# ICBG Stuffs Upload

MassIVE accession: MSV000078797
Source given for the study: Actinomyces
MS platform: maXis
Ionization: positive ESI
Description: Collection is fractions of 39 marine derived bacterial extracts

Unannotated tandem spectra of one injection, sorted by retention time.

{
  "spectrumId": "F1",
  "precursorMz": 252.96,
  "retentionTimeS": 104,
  "moz": [234.95, 198.93, 216.94, 180.92, 252.95, 218.44, 181.92, 191.96, 168.93, 145.96, 175.93, 216.18, 239.94, 76.41, 216.09, 142.26, 174.99, 183.92, 124.81, 154.96, 177.85, 200.94, 69.87, 138.96, 158.92, 121.56, 129.80, 138.47, 163.90, 203.91, 212.45, 146.45, 230.93, 236.94, 166.94, 166.96],
  "i": [100, 66, 52, 28, 27, 22, 21, 18, 17, 17, 17, 17, 17, 16, 16, 16, 16, 15, 15, 15, 15, 15, 15, 14, 14, 13, 13, 13, 13, 13, 13, 13, 13, 13, 13, 13]
}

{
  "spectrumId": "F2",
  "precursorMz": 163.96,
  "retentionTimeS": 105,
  "moz": [133.98, 124.97, 115.97, 106.96, 138.95, 116.47, 138.04, 127.94, 142.98, 134.94, 115.92, 154.97, 97.96, 104.91, 125.47, 116.93, 145.49, 156.95, 134.98, 120.94, 102.72, 120.08, 107.46, 118.94, 152.95, 87.15, 155.45, 134.14, 162.00, 104.95, 158.96, 107.96, 134.38, 99.70, 116.12, 134.75],
  "i": [100, 56, 55, 42, 39, 38, 37, 35, 35, 35, 33, 33, 31, 31, 31, 30, 30, 30, 29, 28, 27, 27, 26, 25, 25, 24, 23, 21, 20, 20, 17, 16, 15, 14, 10, 9]
}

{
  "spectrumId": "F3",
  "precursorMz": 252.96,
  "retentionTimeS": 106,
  "moz": [234.95, 216.94, 198.93, 218.93, 252.96, 165.90, 236.95, 235.94, 150.46, 239.93, 74.96, 180.93, 189.46, 198.96, 185.88, 182.33, 119.23, 169.52, 224.91, 77.84, 104.93, 199.93, 183.91, 248.95, 208.07, 127.96, 194.90, 218.90, 65.01, 135.52, 187.05, 210.92, 182.47, 165.07, 173.96, 169.83],
  "i": [100, 74, 62, 41, 25, 24, 21, 20, 19, 19, 19, 19, 18, 18, 17, 17, 17, 17, 16, 16, 16, 15, 15, 15, 15, 15, 15, 15, 13, 13, 13, 13, 13, 12, 12, 12]
}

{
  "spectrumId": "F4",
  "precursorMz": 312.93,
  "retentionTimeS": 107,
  "moz": [294.92, 312.93, 258.90, 276.91, 294.97, 277.91, 260.89, 286.90, 185.26, 246.39, 260.92, 263.90, 232.45, 262.42, 269.90, 287.91, 218.89, 264.38, 252.43, 222.96, 259.91, 270.92, 221.38, 260.94, 280.52, 288.90, 110.98, 150.44, 174.89, 227.90, 254.88, 254.92, 234.95, 47.18, 62.76, 182.94],
  "i": [100, 53, 37, 35, 33, 33, 27, 25, 24, 23, 23, 23, 22, 22, 22, 22, 21, 21, 21, 20, 20, 20, 19, 19, 19, 19, 19, 19, 19, 18, 18, 18, 17, 17, 17, 17]
}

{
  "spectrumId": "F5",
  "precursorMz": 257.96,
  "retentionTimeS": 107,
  "moz": [234.95, 198.92, 153.43, 161.96, 134.48, 169.02, 238.29, 163.91, 183.11, 252.96, 120.73, 208.43, 101.79, 62.67, 200.92, 52.12, 101.84, 206.93, 236.96, 196.94, 138.07, 176.89, 237.95, 154.90, 172.92, 201.92, 214.96, 185.91, 212.92, 216.92, 248.94, 237.22, 217.92, 152.92, 121.54],
  "i": [100, 83, 61, 58, 56, 55, 54, 52, 48, 48, 47, 45, 44, 43, 43, 42, 42, 41, 41, 40, 39, 39, 39, 37, 37, 37, 33, 32, 31, 29, 26, 22, 19, 12, 5]
}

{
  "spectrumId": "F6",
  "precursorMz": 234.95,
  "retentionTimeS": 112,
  "moz": [234.95, 213.94, 198.93, 200.92, 201.92, 200.95, 166.95, 168.93, 115.97, 202.97, 104.95, 117.44, 162.49, 192.96, 131.66, 132.98, 235.00, 140.92, 197.04, 213.96, 139.05, 199.93, 132.90, 181.46, 196.94, 122.97, 135.48, 216.93, 170.96, 175.10, 204.94, 218.93, 217.91, 165.90, 180.92, 120.95],
  "i": [100, 53, 51, 50, 45, 39, 34, 33, 31, 29, 28, 27, 27, 27, 26, 26, 25, 25, 25, 24, 24, 24, 23, 23, 23, 22, 22, 22, 21, 20, 20, 20, 19, 18, 18, 17]
}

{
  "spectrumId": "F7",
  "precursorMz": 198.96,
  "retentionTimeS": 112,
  "moz": [138.95, 156.97, 174.97, 158.97, 140.96, 134.94, 174.95, 116.94, 124.39, 144.11, 153.94, 194.91, 152.96, 120.95, 70.73, 63.29, 69.05, 101.50, 139.96, 161.98, 197.07, 115.98, 192.98, 60.36, 75.26, 122.95, 176.98, 71.02, 110.54, 194.99, 118.97, 160.97, 177.01, 71.79, 154.45, 182.98],
  "i": [100, 81, 48, 38, 30, 28, 23, 22, 22, 20, 20, 20, 19, 19, 18, 17, 17, 17, 17, 17, 17, 16, 16, 16, 16, 16, 15, 15, 15, 15, 14, 14, 13, 12, 12, 12]
}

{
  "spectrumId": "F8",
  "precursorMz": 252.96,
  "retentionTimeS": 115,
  "moz": [234.95, 216.94, 198.93, 200.92, 199.93, 248.94, 252.94, 236.95, 127.94, 62.46, 185.37, 216.88, 138.96, 218.93, 180.92, 145.01, 145.05, 148.11, 181.92, 223.41, 120.95, 217.92, 97.99, 113.01, 247.87, 148.91, 161.80, 252.97, 183.91, 118.78, 146.80, 158.92, 195.41, 234.89, 194.93, 141.02],
  "i": [100, 80, 70, 37, 35, 33, 28, 25, 20, 19, 19, 19, 18, 18, 17, 16, 16, 16, 16, 16, 16, 16, 15, 15, 15, 15, 15, 15, 15, 14, 14, 14, 14, 14, 14, 13]
}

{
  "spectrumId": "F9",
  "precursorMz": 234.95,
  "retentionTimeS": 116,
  "moz": [234.95, 198.93, 180.92, 208.93, 104.96, 180.95, 216.94, 96.32, 204.94, 185.91, 46.84, 118.04, 178.92, 150.91, 182.93, 178.41, 120.96, 168.93, 200.93, 174.99, 169.92, 178.96, 141.69, 182.92, 201.45, 231.95, 191.92, 77.79, 206.94, 143.08, 144.91, 204.92, 217.94, 192.99, 45.08, 170.97],
  "i": [100, 90, 88, 43, 39, 35, 35, 33, 33, 32, 31, 31, 30, 29, 28, 28, 27, 27, 27, 26, 25, 25, 25, 25, 25, 25, 24, 24, 23, 22, 22, 22, 22, 22, 21, 21]
}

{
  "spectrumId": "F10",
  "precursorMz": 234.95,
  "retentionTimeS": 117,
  "moz": [198.93, 234.95, 120.95, 180.92, 216.94, 188.69, 157.98, 160.92, 200.92, 212.94, 207.44, 200.96, 230.95, 97.99, 122.23, 152.93, 166.92, 148.92, 213.95, 83.79, 106.87, 192.96, 214.45, 158.99, 222.93, 100.92, 119.99, 168.96, 186.93, 177.91, 131.00, 158.92, 208.92, 133.98, 179.92, 183.44],
  "i": [100, 84, 48, 46, 46, 45, 40, 40, 38, 38, 37, 36, 36, 35, 34, 34, 33, 32, 32, 31, 31, 29, 29, 29, 29, 28, 28, 28, 28, 28, 27, 27, 27, 26, 26, 26]
}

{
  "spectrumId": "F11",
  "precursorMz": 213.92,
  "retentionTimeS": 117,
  "moz": [106.96, 193.94, 142.99, 133.98, 115.97, 107.46, 124.97, 97.97, 89.96, 156.96, 134.48, 88.95, 160.09, 125.47, 194.91, 166.93, 174.99, 116.63, 143.48, 124.99, 182.94, 134.98, 155.95, 158.99, 199.10, 98.46, 155.45, 163.97, 52.08, 129.95, 138.96, 97.95, 170.96, 116.93, 127.93, 156.98],
  "i": [100, 83, 81, 80, 76, 59, 55, 53, 52, 52, 51, 50, 50, 48, 48, 47, 47, 46, 46, 44, 44, 42, 42, 42, 42, 41, 41, 41, 40, 39, 38, 37, 36, 35, 33, 33]
}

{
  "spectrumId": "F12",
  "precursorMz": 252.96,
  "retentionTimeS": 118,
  "moz": [234.95, 216.94, 198.93, 180.92, 252.96, 208.92, 64.95, 45.27, 181.92, 118.00, 172.21, 163.97, 221.87, 218.94, 173.91, 237.95, 210.41, 217.94, 140.96, 212.93, 137.96, 198.87, 237.90, 70.39, 154.96, 174.00, 102.49, 156.97, 252.93, 163.91, 236.95, 140.94, 170.31, 174.98, 199.93, 135.92],
  "i": [100, 73, 67, 54, 35, 34, 24, 23, 23, 21, 21, 20, 20, 19, 18, 18, 18, 18, 18, 18, 17, 17, 17, 17, 17, 17, 16, 16, 16, 16, 16, 15, 15, 15, 15, 15]
}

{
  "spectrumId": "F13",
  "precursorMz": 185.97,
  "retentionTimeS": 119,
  "moz": [115.97, 142.98, 133.98, 97.96, 124.97, 134.94, 134.98, 106.97, 107.97, 118.94, 117.95, 122.43, 138.96, 88.95, 136.95, 174.99, 118.90, 128.06, 135.98, 101.62, 54.25, 134.49, 163.96, 94.63, 148.95, 136.07, 178.98, 66.97, 152.96, 125.97, 157.99, 168.93, 101.95, 120.48, 97.99, 158.97],
  "i": [100, 85, 64, 52, 52, 47, 47, 40, 38, 34, 31, 30, 30, 29, 28, 28, 27, 26, 26, 26, 25, 25, 25, 24, 22, 22, 22, 21, 21, 19, 19, 19, 19, 19, 18, 18]
}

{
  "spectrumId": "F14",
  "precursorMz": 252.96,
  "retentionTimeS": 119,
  "moz": [216.94, 234.95, 198.92, 235.93, 138.96, 199.93, 236.94, 210.93, 128.44, 200.93, 212.43, 221.91, 238.94, 245.87, 101.22, 185.93, 160.90, 185.45, 209.94, 230.93, 197.55, 123.12, 250.94, 91.00, 218.92, 116.93, 180.92, 121.67, 156.97, 167.91, 210.17, 145.45, 161.90, 183.08, 213.94, 252.96],
  "i": [100, 52, 41, 25, 21, 21, 20, 17, 16, 16, 16, 15, 15, 15, 14, 14, 14, 14, 14, 14, 14, 13, 13, 13, 13, 13, 13, 12, 12, 12, 12, 11, 11, 11, 11, 11]
}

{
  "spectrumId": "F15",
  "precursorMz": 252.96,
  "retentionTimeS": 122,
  "moz": [234.95, 198.93, 216.94, 252.96, 208.92, 218.94, 168.93, 196.91, 236.95, 220.91, 212.92, 199.93, 180.92, 177.33, 139.97, 172.93, 204.91, 234.83, 201.94, 228.52, 78.26, 183.92, 194.26, 206.31, 238.92, 240.01, 235.96, 239.94, 69.64, 125.09, 167.92, 130.01, 158.96, 181.93, 74.12, 98.16],
  "i": [100, 64, 57, 36, 29, 28, 23, 23, 23, 21, 20, 19, 19, 18, 18, 18, 18, 18, 17, 17, 16, 16, 16, 16, 16, 16, 15, 15, 15, 15, 15, 14, 14, 14, 14, 14]
}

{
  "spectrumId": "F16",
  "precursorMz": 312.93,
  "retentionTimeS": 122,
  "moz": [276.91, 294.92, 296.91, 224.90, 246.88, 254.91, 258.89, 68.31, 188.12, 259.89, 95.29, 208.91, 236.89, 258.92, 252.93, 225.91, 273.84, 277.89, 59.56, 158.92, 238.93, 246.91, 278.91, 123.28, 258.98, 51.69, 174.90, 214.92, 140.94, 272.85, 273.89, 295.93, 77.78, 230.94, 260.89, 261.12],
  "i": [100, 80, 71, 31, 28, 27, 27, 25, 25, 25, 25, 24, 24, 24, 23, 23, 23, 22, 22, 22, 21, 21, 20, 20, 20, 19, 19, 19, 18, 18, 18, 18, 17, 17, 17, 15]
}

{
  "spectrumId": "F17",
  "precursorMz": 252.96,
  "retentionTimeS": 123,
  "moz": [234.95, 198.93, 216.94, 218.94, 180.92, 200.92, 252.95, 163.96, 168.92, 208.92, 138.96, 236.95, 221.93, 212.91, 220.91, 67.07, 154.96, 105.07, 182.94, 132.90, 85.03, 117.05, 157.47, 191.94, 231.42, 233.45, 237.96, 73.12, 150.91, 120.95, 194.93, 217.93, 126.32, 181.55, 230.84, 174.88],
  "i": [100, 58, 30, 25, 24, 21, 21, 17, 17, 17, 17, 16, 15, 15, 14, 12, 12, 12, 12, 12, 11, 11, 11, 11, 11, 11, 11, 11, 11, 11, 11, 11, 10, 10, 10, 10]
}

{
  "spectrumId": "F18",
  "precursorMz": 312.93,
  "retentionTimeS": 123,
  "moz": [258.90, 294.92, 263.90, 276.91, 260.89, 277.92, 294.80, 212.94, 278.90, 260.92, 193.93, 90.47, 266.89, 277.89, 312.93, 269.41, 270.42, 286.88, 124.36, 228.92, 293.91, 294.16, 291.91, 263.44, 295.91, 196.44, 296.92, 71.31, 270.92, 300.90, 210.90, 234.94, 299.90, 46.68, 250.95, 259.90],
  "i": [100, 90, 55, 54, 50, 42, 38, 38, 37, 36, 35, 34, 33, 33, 33, 32, 32, 31, 30, 28, 28, 28, 27, 26, 26, 26, 26, 25, 25, 24, 23, 23, 23, 23, 23, 22]
}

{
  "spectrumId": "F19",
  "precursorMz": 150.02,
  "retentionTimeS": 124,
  "moz": [135.16, 134.94],
  "i": [100, 71]
}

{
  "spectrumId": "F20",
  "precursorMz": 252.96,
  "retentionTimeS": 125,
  "moz": [234.95, 198.93, 216.94, 180.92, 252.95, 235.95, 250.92, 95.90, 230.93, 214.91, 239.93, 63.15, 76.49, 112.46, 166.92, 209.91, 222.43, 107.55, 203.40, 177.40, 208.96, 168.92, 178.92, 176.89, 217.93, 134.01, 138.96, 193.94, 185.61, 146.97, 236.96, 199.92, 68.09, 142.47, 73.26, 154.91],
  "i": [100, 45, 32, 30, 27, 20, 15, 15, 15, 14, 14, 14, 13, 13, 13, 13, 13, 13, 12, 12, 12, 12, 12, 11, 11, 11, 11, 11, 11, 11, 11, 10, 10, 10, 10, 10]
}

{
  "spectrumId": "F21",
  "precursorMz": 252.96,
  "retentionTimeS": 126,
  "moz": [234.95, 198.93, 216.94, 180.92, 235.94, 252.96, 208.93, 199.93, 236.95, 204.44, 200.91, 114.31, 200.92, 155.98, 218.92, 155.92, 181.92, 93.88, 92.24, 154.96, 168.92, 170.95, 223.54, 177.91, 239.94, 217.94, 212.45, 107.08, 219.17, 73.32, 241.93, 92.11, 138.97, 160.89, 192.93, 98.37],
  "i": [100, 81, 81, 60, 55, 47, 36, 27, 27, 22, 22, 21, 21, 20, 19, 19, 19, 18, 18, 18, 18, 18, 18, 18, 18, 17, 17, 17, 17, 16, 16, 16, 16, 16, 16, 16]
}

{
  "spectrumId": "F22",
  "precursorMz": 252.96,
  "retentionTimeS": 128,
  "moz": [234.95, 198.93, 216.93, 236.95, 216.94, 235.95, 252.96, 180.92, 183.93, 239.95, 140.92, 125.43, 93.81, 235.98, 239.43, 176.90, 217.94, 70.35, 168.93, 88.68, 181.92, 218.92, 109.28, 140.96, 175.98, 201.92, 208.44, 156.63, 232.92, 46.08, 70.81, 104.53, 126.82, 199.93, 204.95, 214.94],
  "i": [100, 65, 52, 44, 25, 25, 20, 19, 18, 17, 16, 15, 15, 15, 14, 13, 13, 13, 13, 13, 13, 13, 12, 12, 12, 12, 12, 12, 12, 12, 12, 12, 12, 12, 12, 12]
}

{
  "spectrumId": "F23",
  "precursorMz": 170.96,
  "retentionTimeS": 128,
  "moz": [134.94, 116.93, 152.95, 106.96, 142.98, 88.96, 97.49, 133.98, 121.40, 128.95, 114.97, 92.94, 135.18, 152.64, 131.90, 135.69, 89.01, 153.02],
  "i": [100, 74, 47, 37, 32, 31, 26, 25, 24, 23, 21, 19, 14, 13, 12, 12, 9, 5]
}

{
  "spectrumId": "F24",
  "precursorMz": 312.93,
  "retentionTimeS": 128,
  "moz": [276.91, 294.92, 258.89, 136.36, 296.94, 252.62, 183.95, 254.42, 251.93, 308.91, 298.89, 245.95, 290.90, 213.42, 278.91, 121.04, 277.91, 286.91, 260.91, 165.03, 259.89, 298.92, 234.95, 241.89, 158.14, 155.95, 261.93, 210.92, 204.93, 281.89, 288.93, 168.92, 312.93, 206.90, 252.95, 132.09],
  "i": [100, 83, 35, 27, 27, 26, 26, 25, 24, 22, 22, 21, 21, 20, 20, 19, 19, 19, 18, 18, 17, 17, 17, 17, 16, 16, 16, 15, 15, 15, 14, 13, 13, 12, 12, 11]
}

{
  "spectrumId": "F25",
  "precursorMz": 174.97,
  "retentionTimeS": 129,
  "moz": [174.97, 156.97, 124.97, 122.95, 120.95, 55.19, 104.95, 134.98, 158.97, 51.27, 91.07, 97.96, 142.98, 116.93, 134.94, 138.97, 67.03, 111.51, 106.96, 133.98, 139.95, 115.97, 138.95, 157.96, 127.69, 145.78, 62.36, 114.00, 114.60, 59.65, 145.95, 140.95, 135.94, 121.92, 162.02, 157.98],
  "i": [100, 35, 32, 29, 28, 24, 24, 23, 23, 22, 22, 22, 22, 20, 20, 20, 19, 19, 19, 19, 19, 17, 17, 16, 16, 15, 15, 14, 14, 14, 14, 12, 11, 11, 10, 9]
}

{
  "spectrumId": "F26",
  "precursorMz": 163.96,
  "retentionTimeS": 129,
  "moz": [124.97, 88.95, 142.98, 136.95, 134.82, 164.08, 160.91, 118.33, 97.96, 115.97, 116.93, 133.98, 97.99, 133.96, 116.47, 139.95, 116.97, 134.14, 134.34, 158.96, 134.25, 143.98, 106.96, 118.92],
  "i": [100, 67, 64, 58, 56, 55, 47, 45, 44, 44, 44, 43, 40, 40, 37, 37, 33, 30, 28, 21, 15, 15, 14, 9]
}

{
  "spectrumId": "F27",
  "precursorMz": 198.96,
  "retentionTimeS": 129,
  "moz": [156.96, 174.97, 122.95, 138.95, 140.96, 140.96, 120.95, 148.06, 155.00, 53.65, 60.92, 168.93, 163.96, 151.92, 47.32, 168.97, 45.62, 194.91, 106.64, 145.01, 55.24, 128.95, 176.97, 47.16, 152.95, 134.94, 70.52, 49.79, 87.84, 112.03, 51.16, 102.95, 192.98, 94.63, 106.99, 57.05],
  "i": [100, 75, 63, 58, 45, 35, 33, 29, 28, 28, 27, 27, 25, 25, 24, 24, 24, 24, 22, 22, 21, 21, 21, 21, 19, 19, 18, 18, 18, 18, 17, 17, 17, 16, 16, 15]
}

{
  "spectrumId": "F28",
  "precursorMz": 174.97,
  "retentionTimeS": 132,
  "moz": [156.96, 174.97, 139.95, 134.00, 138.95, 120.94, 140.96, 83.39, 92.53, 134.98, 81.01, 99.08, 128.98, 157.91, 92.07, 70.31, 121.97, 143.98, 133.02, 88.63, 124.14, 134.94, 139.97, 158.97, 120.96, 55.91, 94.94, 152.96, 116.93, 175.24, 117.33],
  "i": [100, 57, 33, 26, 25, 18, 17, 17, 16, 16, 16, 16, 16, 15, 15, 14, 14, 14, 13, 12, 12, 11, 11, 11, 11, 11, 10, 8, 6, 5, 4]
}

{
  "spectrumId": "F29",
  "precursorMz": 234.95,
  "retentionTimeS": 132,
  "moz": [198.93, 234.95, 216.94, 181.92, 218.93, 121.94, 232.97, 56.50, 181.87, 70.86, 171.90, 101.99, 168.97, 199.92, 106.05, 163.92, 130.93, 160.91, 130.40, 142.86, 196.95, 200.93, 180.92, 192.94, 216.98, 217.93, 122.95, 160.13, 168.93, 104.95, 186.93, 207.95, 51.29, 134.94, 152.96, 178.89],
  "i": [100, 73, 50, 46, 41, 31, 30, 30, 27, 26, 26, 26, 26, 25, 25, 25, 24, 24, 23, 23, 21, 21, 20, 20, 20, 20, 19, 19, 19, 19, 19, 19, 18, 18, 18, 18]
}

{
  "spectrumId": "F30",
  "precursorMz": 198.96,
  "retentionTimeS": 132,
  "moz": [134.94, 174.98, 158.98, 156.96, 195.00, 138.95, 140.96, 144.96, 122.95, 116.94, 124.98, 175.98, 125.85, 133.98, 119.94, 67.88, 93.83, 120.95, 147.66, 132.92, 138.40, 158.00, 129.08, 139.95, 122.18, 135.93, 160.94, 115.97, 194.91, 150.91, 166.05, 140.02, 140.98, 176.99, 176.03, 60.79],
  "i": [100, 80, 64, 64, 58, 55, 47, 42, 37, 35, 35, 32, 30, 30, 29, 28, 28, 27, 26, 25, 24, 24, 23, 23, 23, 21, 21, 20, 19, 18, 18, 17, 17, 16, 13, 12]
}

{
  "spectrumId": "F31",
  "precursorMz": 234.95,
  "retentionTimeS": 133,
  "moz": [234.95, 198.93, 138.96, 200.93, 216.94, 186.93, 205.93, 218.95, 182.94, 196.95, 127.46, 140.96, 160.91, 178.92, 140.92, 206.91, 66.58, 192.90, 110.34, 132.90, 182.91, 158.93, 134.95, 143.83, 133.26, 218.93, 146.42, 109.62, 180.92, 166.93, 68.83, 97.99, 101.31, 123.03, 165.90, 234.80],
  "i": [100, 63, 55, 39, 36, 32, 31, 29, 27, 27, 27, 27, 26, 26, 25, 25, 24, 24, 23, 23, 23, 23, 22, 22, 22, 22, 20, 19, 18, 18, 17, 17, 17, 17, 16, 16]
}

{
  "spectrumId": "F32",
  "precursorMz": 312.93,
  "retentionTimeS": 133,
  "moz": [258.90, 276.91, 294.92, 312.93, 259.89, 254.88, 296.95, 220.14, 267.91, 215.91, 257.34, 294.95, 148.31, 254.55, 260.92, 260.89, 269.92, 278.90, 252.41, 197.87, 224.18, 156.90, 140.92, 227.89, 265.03, 45.90, 271.86, 178.91, 232.95, 299.89, 251.08, 246.88, 254.36, 276.95, 295.92, 173.69],
  "i": [100, 79, 66, 53, 49, 46, 40, 39, 39, 37, 37, 37, 36, 35, 35, 34, 34, 34, 34, 33, 33, 32, 31, 31, 31, 31, 31, 30, 30, 30, 29, 28, 27, 27, 27, 26]
}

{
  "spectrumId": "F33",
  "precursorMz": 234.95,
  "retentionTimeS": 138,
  "moz": [198.93, 216.94, 234.95, 168.92, 142.99, 169.97, 216.98, 45.03, 126.07, 188.45, 146.91, 150.92, 231.91, 217.37, 154.91, 174.44, 180.92, 156.98, 230.93, 138.30, 188.42, 191.94, 223.94, 200.94, 201.92, 138.97, 158.93, 181.92, 54.64, 200.91, 219.93, 95.96, 132.90, 112.92, 186.94, 199.93],
  "i": [100, 46, 46, 40, 35, 34, 33, 32, 32, 31, 30, 30, 30, 29, 27, 26, 26, 25, 25, 25, 25, 24, 24, 22, 22, 21, 21, 21, 20, 20, 20, 20, 20, 19, 19, 18]
}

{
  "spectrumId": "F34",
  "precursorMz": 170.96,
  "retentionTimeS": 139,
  "moz": [134.94, 88.95, 133.98, 60.19, 124.98, 170.93, 134.93, 118.93, 106.96, 90.98, 138.95, 145.95, 116.93, 154.96, 170.97, 142.98, 169.07, 168.89, 89.94, 83.65, 127.07, 136.95, 126.87, 109.61],
  "i": [100, 82, 43, 41, 40, 39, 38, 37, 36, 36, 36, 36, 33, 30, 27, 25, 25, 24, 17, 13, 12, 10, 9, 4]
}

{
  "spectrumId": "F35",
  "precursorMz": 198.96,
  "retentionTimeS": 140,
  "moz": [138.95, 174.97, 122.95, 156.96, 120.95, 140.96, 157.96, 134.94, 176.00, 56.84, 139.95, 159.96, 168.94, 158.97, 152.95, 87.35, 194.99, 125.46, 106.99, 141.97, 152.42, 162.26, 140.98, 81.96, 48.84, 106.23, 176.98, 194.91, 150.97, 160.50, 175.01, 86.89, 139.26, 192.99, 116.93, 157.02],
  "i": [100, 72, 63, 63, 38, 33, 29, 27, 25, 22, 21, 21, 21, 20, 20, 19, 19, 19, 18, 17, 17, 17, 16, 15, 14, 14, 14, 14, 12, 12, 12, 11, 11, 11, 10, 10]
}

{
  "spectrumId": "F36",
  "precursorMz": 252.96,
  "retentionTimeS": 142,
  "moz": [234.95, 216.94, 198.93, 199.93, 252.95, 208.93, 235.95, 167.92, 236.95, 200.93, 120.95, 213.42, 126.14, 216.97, 146.34, 171.97, 177.42, 138.97, 104.10, 178.92, 169.40, 231.43, 155.92, 163.96, 188.35, 99.66, 109.73, 129.32, 201.92, 218.94, 114.83, 125.42, 92.59, 103.82, 181.92, 192.03],
  "i": [100, 95, 85, 66, 45, 28, 28, 26, 25, 24, 24, 21, 21, 20, 19, 19, 19, 18, 17, 17, 17, 16, 16, 16, 15, 15, 15, 15, 14, 14, 14, 14, 14, 14, 14, 14]
}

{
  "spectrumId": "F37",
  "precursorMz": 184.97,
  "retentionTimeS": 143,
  "moz": [133.98, 138.96, 142.99, 106.96, 97.96, 124.97, 118.93, 151.99, 115.97, 98.46, 156.98, 172.97, 155.96, 147.61, 137.44, 97.97, 146.41, 176.99, 63.04, 120.95, 59.55, 63.76, 152.96, 180.90, 113.41, 120.92, 125.97, 137.97, 174.99, 176.90, 77.56, 101.95, 116.94, 126.96, 134.94, 98.97],
  "i": [100, 87, 68, 66, 59, 56, 41, 40, 39, 35, 34, 33, 32, 31, 31, 29, 29, 28, 27, 27, 26, 26, 26, 25, 24, 24, 24, 24, 24, 23, 22, 22, 21, 20, 20, 19]
}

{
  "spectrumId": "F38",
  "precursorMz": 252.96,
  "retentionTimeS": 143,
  "moz": [234.95, 216.94, 198.93, 180.92, 230.93, 235.94, 252.96, 178.09, 61.77, 199.93, 220.92, 120.96, 181.92, 174.98, 200.95, 223.93, 234.98, 182.10, 186.90, 213.92, 218.95, 248.94, 252.91, 149.65, 236.90, 138.97, 142.45, 81.31, 142.01, 69.38, 208.92, 156.99, 140.22, 111.77, 167.91, 182.91],
  "i": [100, 52, 42, 31, 27, 21, 21, 14, 13, 13, 13, 13, 12, 12, 11, 11, 11, 11, 11, 11, 11, 11, 11, 11, 11, 10, 10, 10, 10, 10, 10, 10, 9, 9, 9, 9]
}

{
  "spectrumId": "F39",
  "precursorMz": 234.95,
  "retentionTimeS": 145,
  "moz": [234.95, 198.93, 216.94, 161.95, 194.95, 204.47, 68.29, 98.32, 101.00, 120.96, 177.91, 208.93, 215.99, 170.93, 180.92, 111.17, 182.92, 48.65, 87.47, 63.92, 178.92, 165.91, 214.95, 179.04, 209.95, 116.93, 200.93, 230.94, 199.93, 218.93, 234.91, 167.91, 174.98, 232.88, 170.97, 144.01],
  "i": [100, 81, 68, 44, 37, 36, 35, 35, 35, 34, 33, 33, 33, 32, 32, 32, 32, 31, 30, 29, 29, 28, 28, 27, 27, 25, 25, 25, 25, 25, 24, 23, 23, 23, 19, 18]
}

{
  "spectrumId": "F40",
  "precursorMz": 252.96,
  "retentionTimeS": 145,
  "moz": [234.95, 216.94, 180.92, 198.93, 198.91, 252.96, 217.94, 236.95, 199.93, 165.90, 201.91, 174.43, 117.02, 149.60, 247.92, 141.28, 182.69, 246.89, 159.41, 74.50, 143.26, 172.15, 199.91, 92.68, 160.90, 181.16, 213.92, 216.02, 234.91, 127.94, 177.64, 216.97, 56.39, 148.44, 185.93, 235.95],
  "i": [100, 69, 49, 38, 37, 37, 31, 22, 21, 19, 19, 18, 17, 17, 17, 17, 17, 17, 16, 16, 15, 15, 15, 15, 15, 15, 15, 15, 15, 14, 14, 14, 14, 14, 14, 14]
}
